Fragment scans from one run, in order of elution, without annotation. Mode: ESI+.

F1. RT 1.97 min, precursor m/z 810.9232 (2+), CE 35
mz	Relative
666.0564	12
680.0388	47
722.5783	11
736.5534	100
737.3963	12
788.1371	16
793.1296	10
1065.3123	7
1164.4924	17
1165.5753	12

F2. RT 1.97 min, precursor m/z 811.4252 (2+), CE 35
mz	Relative
666.2248	11
680.3855	49
723.0052	11
728.1332	7
736.9191	100
788.3105	15
788.9444	6
793.7059	10
1164.5107	6
1165.5443	15

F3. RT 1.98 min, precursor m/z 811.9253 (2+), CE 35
mz	Relative
680.1597	23
680.9588	44
723.5558	17
736.5904	32
737.2678	100
737.9804	23
788.9283	30
794.2348	14
1165.4634	13
1166.5403	19

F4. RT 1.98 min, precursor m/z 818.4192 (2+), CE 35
mz	Relative
666.0594	30
679.8105	51
680.4938	57
736.3180	71
737.1419	54
778.1174	79
786.3706	100
787.0737	94
1164.5436	73
1165.5591	38

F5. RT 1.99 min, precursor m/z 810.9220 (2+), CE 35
mz	Relative
665.7922	14
679.7670	48
680.4826	43
722.5172	19
736.2531	100
736.9686	77
788.0919	28
793.5727	13
1164.5664	29
1165.5312	20

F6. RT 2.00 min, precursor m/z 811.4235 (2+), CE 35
mz	Relative
666.1980	13
680.3326	61
723.0909	11
736.7348	100
737.4406	29
788.2604	20
788.9360	8
793.9818	7
1164.5171	11
1165.5726	16

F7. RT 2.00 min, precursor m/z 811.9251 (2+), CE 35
mz	Relative
666.8770	13
680.3381	36
681.0617	44
723.5814	15
736.8878	61
737.5435	100
788.9869	36
794.1679	14
1165.5405	15
1166.5039	19

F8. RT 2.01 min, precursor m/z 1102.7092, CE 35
mz	Relative
485.3106	17
486.2446	18
487.2932	10
647.2989	16
648.2802	28
665.2568	70
666.2226	100
893.2791	11
1044.5708	20
1084.5880	55

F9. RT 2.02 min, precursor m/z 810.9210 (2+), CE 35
mz	Relative
665.8242	14
679.7913	50
680.4624	39
736.2675	100
736.9899	85
788.0646	36
793.1078	12
1065.4387	13
1164.4976	29
1165.4661	18

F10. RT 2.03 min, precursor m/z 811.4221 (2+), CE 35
mz	Relative
666.5178	11
679.8484	8
680.4647	43
722.9494	14
736.9333	100
788.2601	13
793.7232	7
1164.4796	7
1165.5376	14
1222.4932	7

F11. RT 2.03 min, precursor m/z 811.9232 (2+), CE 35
mz	Relative
680.1888	20
680.9410	38
723.5456	10
736.6475	31
737.4702	100
789.0294	29
794.3135	8
1165.5842	9
1166.5730	16
1223.6541	9

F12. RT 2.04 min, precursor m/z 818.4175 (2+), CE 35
mz	Relative
679.7415	40
680.4036	25
736.4316	83
744.3563	19
777.7997	49
786.6251	100
801.1252	21
1065.4531	21
1164.4824	44
1165.5947	23

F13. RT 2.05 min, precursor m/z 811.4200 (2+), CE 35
mz	Relative
666.1981	11
680.1901	47
681.0483	9
722.7648	11
736.7014	100
737.5060	19
788.1542	15
793.1509	7
1164.5115	11
1165.5813	15

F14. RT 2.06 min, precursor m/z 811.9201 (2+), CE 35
mz	Relative
666.9989	10
680.1453	21
680.9363	42
723.2703	12
736.6579	31
737.4477	100
788.7509	15
794.0806	13
1165.5009	11
1166.5432	14

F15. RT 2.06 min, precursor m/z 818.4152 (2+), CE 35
mz	Relative
666.0382	19
679.8781	33
680.4877	20
736.3229	57
737.0302	30
778.3618	46
786.6362	100
801.1051	18
1164.5042	40
1165.5256	19

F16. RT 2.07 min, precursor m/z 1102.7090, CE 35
mz	Relative
485.2655	13
486.3138	22
607.2612	10
647.2875	26
648.3370	29
665.2785	81
666.3123	100
1044.3965	26
1084.0808	16
1084.7067	25

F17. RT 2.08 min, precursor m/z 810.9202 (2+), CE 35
mz	Relative
666.0321	14
680.0569	54
722.7176	13
736.5649	100
737.4728	9
788.0991	19
1065.3696	7
1164.5250	17
1165.5454	9
1221.4883	9

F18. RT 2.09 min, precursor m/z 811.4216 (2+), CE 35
mz	Relative
666.5046	15
680.2042	57
681.0089	14
722.8395	17
736.7778	100
737.4789	37
788.5298	21
793.9362	8
802.1180	9
1165.6139	23

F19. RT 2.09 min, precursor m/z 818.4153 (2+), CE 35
mz	Relative
679.7443	47
680.3714	39
736.2605	72
736.9150	32
777.9600	82
786.3918	100
787.0065	77
1164.4761	68
1165.5161	26
1221.5137	31

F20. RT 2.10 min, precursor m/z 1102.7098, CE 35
mz	Relative
485.2201	25
486.2558	16
647.2365	19
648.2061	45
665.2070	90
666.3300	100
892.4034	15
893.3180	11
1044.3370	42
1084.6747	52

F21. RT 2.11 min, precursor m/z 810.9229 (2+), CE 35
mz	Relative
665.7801	15
666.4789	13
680.0222	90
722.5755	21
736.2906	100
736.9510	89
788.0649	30
793.7508	15
1164.4849	30
1165.5000	19

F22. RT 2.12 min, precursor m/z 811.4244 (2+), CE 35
mz	Relative
666.1922	14
680.2426	55
680.9991	18
722.9178	15
736.7606	100
737.4692	37
788.3563	21
793.8542	12
1164.5018	9
1165.5143	20

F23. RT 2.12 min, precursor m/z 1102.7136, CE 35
mz	Relative
485.2579	16
486.2322	20
608.3821	11
647.2562	27
648.3687	28
665.2339	86
666.2360	100
892.5570	11
1044.4426	30
1084.6326	42

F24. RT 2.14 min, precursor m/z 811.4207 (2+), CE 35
mz	Relative
666.2292	13
680.1809	47
680.8112	14
722.8657	10
736.4341	25
737.0474	100
737.9924	7
788.5172	25
793.6400	12
1165.5277	18

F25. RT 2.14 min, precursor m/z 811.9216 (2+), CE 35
mz	Relative
666.5649	13
680.1619	23
680.9244	34
723.5380	11
736.6205	30
737.4475	100
788.9886	21
794.5539	7
1165.5491	9
1166.5393	14

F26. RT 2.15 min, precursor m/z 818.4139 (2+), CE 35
mz	Relative
665.9885	20
680.0392	62
722.5833	16
736.4951	90
778.1896	45
786.5906	100
801.0256	20
1065.5012	19
1164.4854	45
1165.5945	19

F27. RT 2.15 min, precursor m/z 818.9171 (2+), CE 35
mz	Relative
666.0436	16
679.7780	26
680.4495	28
736.2539	46
737.0279	37
777.9172	44
778.5458	26
786.5773	100
1164.4844	43
1165.5039	22

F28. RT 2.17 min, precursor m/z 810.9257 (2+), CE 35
mz	Relative
666.0408	14
680.0723	51
722.6270	17
736.5788	100
737.4504	8
787.7925	10
788.4730	11
1164.4861	17
1165.5195	9
1221.5173	8

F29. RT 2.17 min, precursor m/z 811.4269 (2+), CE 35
mz	Relative
666.2345	10
680.3752	48
723.0800	11
736.9163	100
788.5989	18
793.6049	10
1066.4882	6
1164.6372	8
1165.5530	16
1222.4885	7

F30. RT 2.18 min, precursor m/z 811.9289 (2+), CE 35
mz	Relative
667.0285	11
680.2431	22
680.9853	30
723.5168	13
736.6954	27
737.4299	100
789.1639	23
794.5473	7
1165.5066	10
1166.5107	16

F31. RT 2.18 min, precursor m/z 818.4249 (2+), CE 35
mz	Relative
666.0341	18
680.0497	64
736.4319	78
744.4512	26
778.0183	49
786.6135	100
801.0699	16
994.5189	17
1164.4537	39
1165.5862	26

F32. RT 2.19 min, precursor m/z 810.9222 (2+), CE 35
mz	Relative
665.9346	13
680.1205	68
722.6347	14
736.5442	100
737.3716	11
788.0665	15
793.1562	9
1164.4747	14
1165.5250	10
1221.3964	9

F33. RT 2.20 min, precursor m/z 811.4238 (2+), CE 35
mz	Relative
666.2078	12
680.2357	40
680.9599	13
722.7240	10
736.9401	100
788.3362	12
789.0205	6
793.6389	9
1164.6206	7
1165.5679	12

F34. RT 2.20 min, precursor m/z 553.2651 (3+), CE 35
mz	Relative
542.2326	31
575.5701	52
631.8645	67
632.5615	32
676.3909	35
681.8752	43
690.3886	100
691.0958	79
701.6163	32
733.1353	45

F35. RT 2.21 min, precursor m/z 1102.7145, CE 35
mz	Relative
485.2441	17
486.2473	21
647.2712	18
648.3908	31
665.2761	72
666.2548	100
892.5648	10
1043.9481	9
1044.5730	20
1084.5881	54

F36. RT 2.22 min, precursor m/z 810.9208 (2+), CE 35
mz	Relative
666.1031	10
680.0615	45
722.9996	7
736.5594	100
737.4722	9
788.1044	20
793.1764	8
1164.4594	17
1165.4601	10
1221.4885	7

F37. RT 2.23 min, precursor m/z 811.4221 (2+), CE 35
mz	Relative
666.2206	14
680.2006	52
680.9247	18
722.8013	16
736.7640	100
737.5004	33
788.5010	25
793.6201	12
1164.4846	9
1165.4722	22

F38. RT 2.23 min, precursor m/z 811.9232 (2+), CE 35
mz	Relative
666.6755	13
680.2512	26
680.9253	38
723.6138	11
736.6760	31
737.4705	100
788.7703	22
794.0989	11
1165.5099	11
1166.5375	15

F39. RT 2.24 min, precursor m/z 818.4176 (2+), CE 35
mz	Relative
680.0087	47
736.2766	42
736.9023	17
778.0156	47
786.5716	100
801.4422	11
1065.4624	17
1164.4766	39
1165.4780	13
1221.5370	15

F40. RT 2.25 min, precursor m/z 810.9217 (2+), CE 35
mz	Relative
666.1113	21
679.8187	47
680.4663	40
722.5190	22
736.3052	100
736.9738	97
788.1323	32
793.5266	13
1164.5332	30
1165.5298	14

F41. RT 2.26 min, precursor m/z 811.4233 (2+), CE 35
mz	Relative
666.5014	10
680.3176	45
681.0038	9
722.9878	12
736.9459	100
788.3895	16
793.5401	8
1164.6577	9
1165.5400	16
1222.5674	7

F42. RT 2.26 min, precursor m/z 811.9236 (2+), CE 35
mz	Relative
666.9818	12
680.1990	16
680.9710	56
723.5358	16
736.8722	74
737.5860	100
788.9896	32
794.2554	12
1165.5503	13
1166.4941	20

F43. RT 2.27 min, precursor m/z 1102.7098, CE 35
mz	Relative
485.2969	16
486.3812	14
647.2870	16
648.3610	31
665.2305	73
666.2421	100
892.3127	12
1044.3177	30
1083.8428	13
1084.6357	40

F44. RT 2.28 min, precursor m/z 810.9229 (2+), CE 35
mz	Relative
666.0065	26
679.8199	57
680.4252	45
722.3516	16
736.2413	100
736.9697	93
788.0551	30
793.1431	16
1164.4901	27
1165.5205	15

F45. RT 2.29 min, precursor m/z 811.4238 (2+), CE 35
mz	Relative
666.2386	14
680.4069	71
722.8093	16
736.7743	100
737.4544	40
788.3120	16
788.9695	10
793.6659	11
1165.5554	22
1222.6125	9

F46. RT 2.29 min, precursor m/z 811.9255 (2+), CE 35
mz	Relative
667.1107	13
680.6282	79
723.3981	13
736.6712	38
737.3454	100
737.9512	31
788.9650	36
794.4134	15
1165.5098	14
1166.5662	21

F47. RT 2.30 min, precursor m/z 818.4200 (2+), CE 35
mz	Relative
680.0485	74
736.2679	78
736.9259	42
744.4769	25
777.9754	77
786.3368	100
786.9549	57
1065.3923	35
1164.4752	58
1165.4827	33

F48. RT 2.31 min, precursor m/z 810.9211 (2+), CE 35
mz	Relative
666.1063	20
679.7980	54
680.4549	49
722.5093	19
736.2915	100
736.9769	100
788.0545	36
1065.4872	13
1164.4895	28
1165.5371	17

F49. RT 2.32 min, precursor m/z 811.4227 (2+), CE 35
mz	Relative
666.1651	17
679.8430	12
680.5042	60
722.8013	12
736.7706	100
737.4839	36
788.2672	19
793.7141	11
1165.5649	14
1222.5701	10

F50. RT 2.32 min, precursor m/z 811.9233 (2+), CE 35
mz	Relative
666.8588	15
680.7035	58
723.4818	17
736.6443	37
737.3254	100
738.0132	28
788.8805	27
794.2498	15
1165.5286	15
1166.5031	21

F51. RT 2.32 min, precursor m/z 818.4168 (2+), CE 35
mz	Relative
666.0807	21
680.0263	57
736.4700	83
744.1952	17
778.0121	62
786.5594	100
801.0656	21
1065.2898	17
1164.4426	47
1165.5305	19

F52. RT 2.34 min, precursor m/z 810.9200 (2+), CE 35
mz	Relative
665.8378	8
680.0613	52
722.6715	12
736.5449	100
737.4090	9
787.8390	12
788.6168	8
1065.3999	8
1164.5006	17
1165.5786	10

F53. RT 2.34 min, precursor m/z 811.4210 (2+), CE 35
mz	Relative
666.1784	13
680.1989	49
680.9103	17
736.7587	100
737.5074	35
788.4958	25
793.6512	10
1066.4271	10
1165.5278	17
1222.6104	10

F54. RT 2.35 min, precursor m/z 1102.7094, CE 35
mz	Relative
485.3289	17
486.3644	20
607.3787	10
608.2168	10
647.3690	24
648.3032	32
665.2607	82
666.2981	100
1044.4875	26
1084.4857	52

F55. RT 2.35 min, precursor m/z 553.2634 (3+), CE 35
mz	Relative
527.6629	20
533.7795	23
541.7606	37
575.5244	38
621.8984	19
631.9372	52
676.4818	31
681.9051	25
690.5535	100
733.1023	21

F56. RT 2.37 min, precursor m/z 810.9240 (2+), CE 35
mz	Relative
679.7875	57
680.4786	52
722.3251	13
736.2718	100
737.1089	87
788.0839	31
793.1758	22
1065.4160	14
1164.4911	33
1165.5593	22

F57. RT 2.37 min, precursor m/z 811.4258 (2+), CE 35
mz	Relative
666.3885	15
680.2391	36
680.9492	7
722.9791	12
736.9245	100
788.5021	19
793.6959	11
1164.4099	7
1165.5320	16
1222.5248	7

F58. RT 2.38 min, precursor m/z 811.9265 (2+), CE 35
mz	Relative
666.9618	14
680.2130	23
680.9637	54
723.2499	21
736.9316	75
737.5466	100
788.8707	30
794.1317	18
1165.5397	13
1166.5636	18

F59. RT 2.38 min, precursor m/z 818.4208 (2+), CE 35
mz	Relative
680.0389	60
736.5845	73
777.6060	16
778.2781	38
786.5914	100
800.9728	22
1065.4574	23
1164.5200	45
1165.4829	20
1221.5082	18

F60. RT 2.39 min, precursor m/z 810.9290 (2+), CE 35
mz	Relative
665.8076	8
680.0782	61
722.6401	14
736.5834	100
787.8277	10
788.5699	11
793.1230	9
1065.4897	9
1164.4983	17
1165.4958	11

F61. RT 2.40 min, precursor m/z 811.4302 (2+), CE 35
mz	Relative
666.5371	14
680.2551	49
681.0508	17
722.9901	19
736.7825	100
737.4721	34
788.5087	19
793.7700	12
1164.4766	8
1165.4985	19

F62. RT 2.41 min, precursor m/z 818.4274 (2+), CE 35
mz	Relative
665.9898	18
680.0088	47
736.5455	59
778.1595	32
786.5889	100
801.1309	16
1065.4121	13
1164.4961	41
1165.5525	17
1221.4604	13

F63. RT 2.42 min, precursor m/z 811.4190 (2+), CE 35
mz	Relative
666.4919	11
679.7560	9
680.5502	44
722.7561	6
736.9634	100
788.5364	17
793.7238	6
1066.4344	6
1165.4520	15
1222.5608	7

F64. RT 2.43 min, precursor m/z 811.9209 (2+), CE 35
mz	Relative
667.1086	13
680.0882	29
680.9084	61
723.2205	26
736.8628	82
737.5817	100
788.9141	41
794.5153	11
1165.5618	15
1166.4438	19

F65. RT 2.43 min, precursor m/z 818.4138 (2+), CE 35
mz	Relative
680.0234	53
736.2770	49
736.8981	33
777.7606	34
778.5226	15
786.5925	100
801.0281	19
1065.3357	19
1164.5046	39
1165.5713	15

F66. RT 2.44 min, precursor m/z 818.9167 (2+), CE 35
mz	Relative
680.0869	56
736.6114	78
744.5820	17
777.7783	36
778.5198	18
786.5784	100
787.4766	21
1164.4744	42
1165.5393	22
1221.5759	14

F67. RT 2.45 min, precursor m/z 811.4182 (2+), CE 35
mz	Relative
666.1961	11
680.3675	50
722.7808	12
728.1249	7
736.9869	100
788.3281	13
788.9373	7
793.6464	7
1165.5713	16
1222.5688	6

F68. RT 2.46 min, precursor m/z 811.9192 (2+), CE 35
mz	Relative
667.0219	7
680.1628	19
680.9132	34
723.4563	9
737.1859	100
738.0246	15
788.8726	17
794.4407	6
1165.6313	10
1166.5457	12

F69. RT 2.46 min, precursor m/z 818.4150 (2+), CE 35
mz	Relative
679.7859	38
680.4924	37
736.5087	100
777.8032	45
778.4785	36
786.4149	76
787.0171	68
801.5413	22
1164.5166	50
1165.5776	28

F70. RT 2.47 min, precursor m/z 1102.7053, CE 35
mz	Relative
485.2680	22
486.2599	21
608.3083	15
647.2920	22
648.3805	32
665.2568	93
666.3187	100
1044.4390	32
1084.0781	19
1084.7351	48

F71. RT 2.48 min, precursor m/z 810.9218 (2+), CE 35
mz	Relative
665.9916	11
679.9184	29
680.5518	24
722.6370	14
736.5700	100
737.4058	12
788.0179	15
1164.5010	15
1165.5337	10
1221.4858	9

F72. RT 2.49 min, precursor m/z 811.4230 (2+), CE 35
mz	Relative
666.2020	17
680.2549	56
681.0912	17
722.8244	12
736.7526	100
737.4947	35
788.5245	19
793.6709	14
1164.6450	11
1165.5510	19

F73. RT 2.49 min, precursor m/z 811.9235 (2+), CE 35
mz	Relative
666.7806	19
680.6161	61
723.4586	14
728.6229	9
736.8823	67
737.5781	100
788.7734	25
794.0839	12
1165.4487	11
1166.5129	20

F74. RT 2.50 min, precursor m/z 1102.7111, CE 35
mz	Relative
485.2571	19
486.2879	19
607.2288	11
647.2720	37
648.2717	33
665.2484	100
666.3102	100
892.4500	12
1044.4198	27
1084.5386	44

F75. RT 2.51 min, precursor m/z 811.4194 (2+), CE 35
mz	Relative
666.2514	16
680.2822	52
680.9894	18
722.8287	13
736.7679	100
737.4857	36
788.3646	24
1066.4597	9
1164.6499	8
1165.5754	21

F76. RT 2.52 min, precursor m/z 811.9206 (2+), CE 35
mz	Relative
666.8755	20
680.1917	28
680.9618	61
723.5494	15
736.8860	74
737.5516	100
788.9553	25
794.1171	15
1165.5957	15
1166.5608	17

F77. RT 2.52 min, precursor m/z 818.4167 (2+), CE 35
mz	Relative
666.0283	16
679.9986	55
736.2654	40
736.9824	29
777.7709	28
786.5210	100
801.2264	20
1065.4261	17
1164.5479	41
1165.5215	20

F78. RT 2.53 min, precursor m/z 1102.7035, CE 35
mz	Relative
485.3606	18
486.3156	21
647.2559	17
648.3400	33
665.2136	80
666.3377	100
892.4242	15
893.3918	9
1044.5410	21
1084.6196	36

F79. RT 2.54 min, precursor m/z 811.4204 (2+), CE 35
mz	Relative
666.1995	10
680.3433	45
722.9570	14
736.8994	100
788.3006	11
789.0097	7
793.8231	6
1164.4480	7
1165.4520	13
1222.5701	5

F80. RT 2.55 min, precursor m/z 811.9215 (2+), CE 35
mz	Relative
667.0053	11
680.1107	21
680.9744	53
723.2282	15
728.5957	12
736.8076	61
737.5146	100
788.8104	18
1165.5596	14
1166.4382	20

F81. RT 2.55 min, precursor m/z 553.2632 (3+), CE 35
mz	Relative
533.6337	26
538.5444	25
541.7324	30
575.4442	50
622.0748	31
631.9667	69
676.5837	31
690.5340	100
701.5143	35
733.0833	29

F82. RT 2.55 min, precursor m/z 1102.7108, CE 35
mz	Relative
485.3553	24
486.2732	24
647.3857	24
648.3969	29
665.2760	85
666.2485	100
892.3400	16
971.4889	10
1044.3765	28
1084.5397	55

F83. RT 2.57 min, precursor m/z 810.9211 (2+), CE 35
mz	Relative
679.7990	51
680.5087	44
722.6180	20
736.2923	100
736.9767	89
788.1166	33
793.3178	17
1164.5841	28
1165.5312	17
1221.5035	14

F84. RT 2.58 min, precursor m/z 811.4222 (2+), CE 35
mz	Relative
666.2141	15
680.2343	51
680.9749	17
722.8168	15
736.7630	100
737.4958	40
788.3139	19
1164.5664	10
1165.5402	19
1222.5109	10

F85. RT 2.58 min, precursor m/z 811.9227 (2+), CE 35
mz	Relative
666.9669	11
680.2477	23
680.9833	45
723.1905	13
736.3044	10
737.2792	100
738.0092	16
788.8674	20
794.1126	11
1166.5031	13

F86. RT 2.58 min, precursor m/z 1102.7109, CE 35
mz	Relative
485.4036	11
486.2764	14
647.2402	20
648.3365	24
665.2491	70
666.2538	100
892.4084	11
893.4174	9
1044.5369	15
1084.6208	42

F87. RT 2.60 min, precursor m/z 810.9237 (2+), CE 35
mz	Relative
666.0852	13
679.7780	26
680.4410	25
722.3107	8
736.5352	100
737.4483	10
787.9623	11
793.6328	9
1065.4253	8
1164.5225	19

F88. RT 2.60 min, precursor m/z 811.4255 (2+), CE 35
mz	Relative
666.3201	17
680.3876	51
722.9918	13
736.3455	11
737.0801	100
788.4357	16
793.6697	10
1164.5424	7
1165.5154	17
1222.5070	7

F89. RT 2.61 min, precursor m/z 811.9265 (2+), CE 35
mz	Relative
666.8568	7
680.2501	17
681.0143	28
723.5689	12
737.1508	100
738.0422	22
789.0313	23
794.5839	6
1165.5404	10
1166.5709	10

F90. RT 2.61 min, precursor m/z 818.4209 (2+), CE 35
mz	Relative
680.0436	48
736.5057	57
744.3238	14
777.7993	33
778.4174	17
786.5937	100
801.0759	17
1065.4673	16
1164.5173	37
1165.4988	18

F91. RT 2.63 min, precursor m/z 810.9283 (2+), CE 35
mz	Relative
666.0603	19
680.0195	79
722.6645	23
736.3740	100
737.0261	65
788.0147	31
793.2308	9
1164.4783	26
1165.5466	16
1221.4615	10

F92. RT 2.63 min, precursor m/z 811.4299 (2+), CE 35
mz	Relative
666.4180	16
679.9016	17
680.5728	44
722.7916	13
736.7872	100
737.4775	32
788.4413	21
793.6287	10
1165.4966	21
1222.5455	8

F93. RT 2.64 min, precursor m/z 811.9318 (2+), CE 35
mz	Relative
666.9918	12
680.2842	29
681.0259	33
723.5731	14
736.6548	32
737.4604	100
788.8580	22
794.1702	12
1165.5975	13
1166.5503	13

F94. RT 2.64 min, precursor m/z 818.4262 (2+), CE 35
mz	Relative
666.0164	17
680.0434	52
736.5244	71
777.8170	36
778.4254	17
786.5904	100
1065.3890	16
1164.4832	45
1165.6079	17
1221.4561	15

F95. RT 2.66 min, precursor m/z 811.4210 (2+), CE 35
mz	Relative
666.2088	14
680.4023	59
722.9866	15
736.8242	100
737.5292	31
788.5386	19
793.6133	11
1165.5281	20
1166.4926	8
1222.6335	9

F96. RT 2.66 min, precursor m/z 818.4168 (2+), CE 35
mz	Relative
666.1061	20
679.9880	57
736.3875	52
737.0063	15
744.5085	15
777.9808	39
786.5985	100
1164.4984	37
1165.5557	14
1221.5220	16

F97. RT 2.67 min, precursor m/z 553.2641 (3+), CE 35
mz	Relative
457.1624	41
533.7735	37
575.3003	47
632.0422	91
676.2670	37
681.8456	36
690.3239	92
690.9981	100
701.6237	65
733.1953	43

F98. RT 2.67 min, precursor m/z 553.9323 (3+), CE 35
mz	Relative
533.5349	22
538.6146	26
541.8315	37
547.3602	42
576.0375	23
632.0560	59
676.3645	29
690.5399	100
702.0308	25
733.4938	25

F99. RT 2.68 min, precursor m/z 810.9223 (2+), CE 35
mz	Relative
666.4391	11
680.0612	76
722.5717	18
736.3840	100
737.0135	73
787.8534	14
788.5602	15
1065.4294	12
1164.4827	27
1165.5349	11

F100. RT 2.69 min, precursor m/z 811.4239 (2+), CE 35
mz	Relative
666.1794	14
680.2286	60
680.9351	19
722.7690	16
736.7863	100
737.4698	38
788.3229	18
1066.4755	11
1164.5454	12
1165.5304	22

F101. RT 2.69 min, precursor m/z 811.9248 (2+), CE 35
mz	Relative
666.9760	13
680.5942	69
681.4797	12
723.4666	18
736.6456	37
737.3376	100
737.9688	29
789.0312	25
1165.5740	12
1166.5715	19

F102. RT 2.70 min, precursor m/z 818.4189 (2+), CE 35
mz	Relative
666.0259	16
680.0338	56
722.6217	16
736.5271	63
777.7697	35
778.5208	16
786.6280	100
1065.4474	17
1164.5244	38
1165.6156	16

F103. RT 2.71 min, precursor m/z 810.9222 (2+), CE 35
mz	Relative
666.4158	17
680.0378	97
722.5686	17
736.2839	100
736.9477	94
787.8046	19
788.5837	16
1065.4800	13
1164.4480	28
1165.4998	15

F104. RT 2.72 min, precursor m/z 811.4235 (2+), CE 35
mz	Relative
666.4980	11
680.3728	61
723.0768	13
736.4164	22
737.0590	100
788.5113	23
793.4996	10
1164.4951	9
1165.4968	18
1222.5770	7

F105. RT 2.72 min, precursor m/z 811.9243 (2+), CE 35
mz	Relative
667.0176	10
680.2141	31
680.9944	40
723.5146	14
736.8148	52
737.5044	100
788.7989	20
794.1791	14
1165.5073	10
1166.5256	15

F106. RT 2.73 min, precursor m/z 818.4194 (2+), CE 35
mz	Relative
666.0562	18
680.0263	54
736.5288	78
777.9789	57
786.5926	100
801.0831	24
1065.5204	17
1164.5243	41
1165.5791	20
1221.4066	15

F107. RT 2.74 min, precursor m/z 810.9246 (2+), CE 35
mz	Relative
666.1691	14
680.0956	47
722.5765	12
736.5866	100
737.3918	14
787.8870	10
788.6254	10
793.1685	10
1065.3657	10
1164.5199	19

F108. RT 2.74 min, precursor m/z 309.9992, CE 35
mz	Relative
177.0859	6
202.0910	7
204.0505	21
208.0490	5
209.1570	7
244.0225	27
246.0171	53
247.1407	9
267.9796	47
282.0537	100

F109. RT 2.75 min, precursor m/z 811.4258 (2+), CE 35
mz	Relative
666.2751	14
679.9343	16
680.5668	48
722.9495	17
736.7941	100
737.4897	31
788.5889	24
793.7545	12
1066.4449	9
1165.4834	20

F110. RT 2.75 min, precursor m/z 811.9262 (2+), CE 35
mz	Relative
666.7618	12
680.3288	15
680.9360	39
723.3177	15
736.6452	30
737.4608	100
788.7827	18
794.1592	12
1165.4856	9
1166.4637	16

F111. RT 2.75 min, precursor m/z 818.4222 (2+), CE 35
mz	Relative
666.0568	15
680.0065	53
722.6522	17
736.4957	76
777.5850	17
778.2425	37
786.5804	100
1065.4603	17
1164.4520	43
1221.4901	13

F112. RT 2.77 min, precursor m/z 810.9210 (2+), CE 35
mz	Relative
680.0963	74
722.5911	15
736.3919	100
737.0067	65
788.0379	26
793.3445	14
1065.4690	13
1164.4678	21
1165.5060	13
1221.5502	11

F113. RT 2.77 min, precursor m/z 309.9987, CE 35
mz	Relative
177.0165	7
202.0404	10
204.0435	18
208.1037	4
209.0133	5
244.0231	30
246.0097	61
247.1326	8
267.9672	53
281.9778	100

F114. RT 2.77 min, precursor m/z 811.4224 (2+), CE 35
mz	Relative
666.2322	9
680.2633	39
680.9597	14
722.9343	15
736.8980	100
788.3265	14
788.9622	7
793.5275	7
1066.4854	8
1165.5226	15

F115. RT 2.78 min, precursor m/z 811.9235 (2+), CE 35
mz	Relative
666.9120	14
680.2532	23
681.0629	37
723.4792	12
736.6746	29
737.4608	100
788.8224	19
794.1227	11
1165.4880	10
1166.4561	14

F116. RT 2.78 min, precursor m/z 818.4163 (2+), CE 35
mz	Relative
680.0454	53
722.5851	13
736.5613	63
777.9930	54
786.6142	100
801.0821	19
1065.4061	15
1164.4441	40
1165.5397	21
1221.5083	12

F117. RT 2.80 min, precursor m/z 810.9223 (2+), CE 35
mz	Relative
666.0341	13
679.7992	34
680.4374	26
736.5117	100
737.3646	8
788.1064	20
793.4683	8
1065.4283	9
1164.4680	17
1165.4755	10

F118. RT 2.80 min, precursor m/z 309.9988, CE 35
mz	Relative
176.9322	6
201.9418	10
203.9559	17
209.0837	6
244.0406	31
245.2271	6
246.0740	52
247.1714	8
267.9770	44
281.9838	100

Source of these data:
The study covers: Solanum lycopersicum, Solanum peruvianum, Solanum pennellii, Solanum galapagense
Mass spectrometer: LTQ-FT (Thermo Fisher Scientific)
Sample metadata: organism: Solanum pennellii; tissue: fruit; cultivar: LA0716
Project: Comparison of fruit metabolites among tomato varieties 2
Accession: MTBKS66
